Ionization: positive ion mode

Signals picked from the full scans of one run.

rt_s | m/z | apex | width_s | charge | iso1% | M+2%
923 | 616.585 | 3.5e1 | 8 | - | - | -
923 | 664.661 | 2.8e1 | 3 | - | - | -
924 | 496.494 | 3.7e1 | 3 | - | - | -
924 | 596.613 | 3.4e1 | 4 | - | - | -
924 | 498.503 | 3.2e1 | 13 | 1 | 28 | -
924 | 676.680 | 2.9e1 | 7 | - | - | -
924 | 609.619 | 2.5e1 | 4 | - | - | -
924 | 673.642 | 1.9e1 | 7 | - | - | -
924 | 564.546 | 6.1e1 | 26 | - | - | -
924 | 548.515 | 4.6e1 | 11 | - | - | -
924 | 508.482 | 3.8e1 | 5 | - | - | -
924 | 531.272 | 3.2e1 | 9 | - | - | -
924 | 593.582 | 2.9e1 | 6 | - | - | -
924 | 704.685 | 2.7e1 | 3 | - | - | -
924 | 633.608 | 2.3e1 | 5 | - | - | -
924 | 537.513 | 2.2e1 | 4 | - | - | -
924 | 484.490 | 2.1e1 | 6 | - | - | -
924 | 518.469 | 1.9e1 | 6 | - | - | -
924 | 167.989 | 1.9e1 | 10 | - | - | -
925 | 636.642 | 5.4e1 | 10 | - | - | -
925 | 542.559 | 2.2e1 | 5 | - | - | -
925 | 684.637 | 2.2e1 | 9 | - | - | -
925 | 611.634 | 2.2e1 | 5 | - | - | -
925 | 314.279 | 3.1e1 | 9 | - | - | -
925 | 644.621 | 2.9e1 | 8 | - | - | -
925 | 621.620 | 2.7e1 | 7 | - | - | -
925 | 546.507 | 2.6e1 | 4 | - | - | -
925 | 509.269 | 2.6e1 | 4 | - | - | -
925 | 561.514 | 2.5e1 | 8 | - | - | -
925 | 539.204 | 2.4e1 | 9 | - | - | -
925 | 656.605 | 2.2e1 | 6 | - | - | -
925 | 659.619 | 2.1e1 | 11 | - | - | -
925 | 708.702 | 2.0e1 | 5 | - | - | -
926 | 734.443 | 5.3e1 | 8 | - | - | -
926 | 526.533 | 4.2e1 | 27 | - | - | -
926 | 453.788 | 2.4e1 | 3 | - | - | -
926 | 647.633 | 2.4e1 | 4 | - | - | -
926 | 680.706 | 2.4e1 | 5 | - | - | -
926 | 828.500 | 1.9e1 | 4 | - | - | -
926 | 383.280 | 7.9e1 | 7 | - | - | -
926 | 604.580 | 4.5e1 | 14 | - | - | -
926 | 582.596 | 4.2e1 | 3 | - | - | -
926 | 572.516 | 3.3e1 | 17 | - | - | -
926 | 223.988 | 3.1e1 | 16 | - | - | -
926 | 731.432 | 3.1e1 | 3 | - | - | -
926 | 658.622 | 2.9e1 | 6 | - | - | -
926 | 482.470 | 2.7e1 | 6 | - | - | -
926 | 535.497 | 2.7e1 | 4 | - | - | -
927 | 140.995 | 7.5e1 | 27 | - | - | -
927 | 548.528 | 3.6e1 | 4 | - | - | -
927 | 623.631 | 3.0e1 | 8 | - | - | -
927 | 827.474 | 2.6e1 | 4 | - | - | -
927 | 525.524 | 2.5e1 | 10 | - | - | -
927 | 704.692 | 2.3e1 | 5 | - | - | -
927 | 570.595 | 2.0e1 | 7 | - | - | -
927 | 165.990 | 4.4e1 | 6 | - | - | -
927 | 614.565 | 3.4e1 | 4 | - | - | -
927 | 467.282 | 2.6e1 | 5 | - | - | -
927 | 688.665 | 2.5e1 | 7 | - | - | -
928 | 142.989 | 4.0e1 | 14 | - | - | -
928 | 581.580 | 3.6e1 | 5 | - | - | -
928 | 603.566 | 2.7e1 | 9 | - | - | -
928 | 146.985 | 2.5e1 | 7 | - | - | -
928 | 555.561 | 2.4e1 | 2 | - | - | -
928 | 590.571 | 5.1e1 | 4 | - | - | -
928 | 505.246 | 3.5e1 | 4 | - | - | -
928 | 678.680 | 2.5e1 | 5 | - | - | -
928 | 677.674 | 2.5e1 | 5 | - | - | -
928 | 673.656 | 1.9e1 | 6 | - | - | -
929 | 622.622 | 5.9e1 | 9 | - | - | -
929 | 144.984 | 5.5e1 | 29 | - | - | -
929 | 182.963 | 4.1e1 | 25 | - | - | -
929 | 506.470 | 2.4e1 | 4 | - | - | -
929 | 724.449 | 2.0e1 | 4 | - | - | -
929 | 100.957 | 1.9e1 | 7 | - | - | -
930 | 662.651 | 4.8e1 | 5 | - | - | -
930 | 596.603 | 4.4e1 | 6 | - | - | -
930 | 730.433 | 4.1e1 | 4 | - | - | -
930 | 496.479 | 3.3e1 | 4 | - | - | -
930 | 138.983 | 2.9e1 | 5 | - | - | -
930 | 599.400 | 2.7e1 | 6 | - | - | -
930 | 537.517 | 2.4e1 | 4 | - | - | -
930 | 639.676 | 2.3e1 | 4 | - | - | -
930 | 552.547 | 6.8e1 | 11 | - | - | -
930 | 524.512 | 5.6e1 | 4 | - | - | -
930 | 636.636 | 4.8e1 | 5 | - | - | -
930 | 245.882 | 3.6e1 | 10 | - | - | -
930 | 494.468 | 3.5e1 | 7 | - | - | -
930 | 413.266 | 3.0e1 | 3 | - | - | -
930 | 605.576 | 2.6e1 | 5 | - | - | -
930 | 714.698 | 2.5e1 | 10 | - | - | -
930 | 963.594 | 2.0e1 | 5 | - | - | -
931 | 334.313 | 6.6e1 | 4 | - | - | -
931 | 495.300 | 4.9e1 | 4 | - | - | -
931 | 463.302 | 4.8e1 | 4 | - | - | -
931 | 632.617 | 4.2e1 | 5 | - | - | -
931 | 546.504 | 3.2e1 | 12 | - | - | -
931 | 442.313 | 3.1e1 | 4 | - | - | -
931 | 539.534 | 2.8e1 | 6 | - | - | -
931 | 600.541 | 2.7e1 | 6 | - | - | -
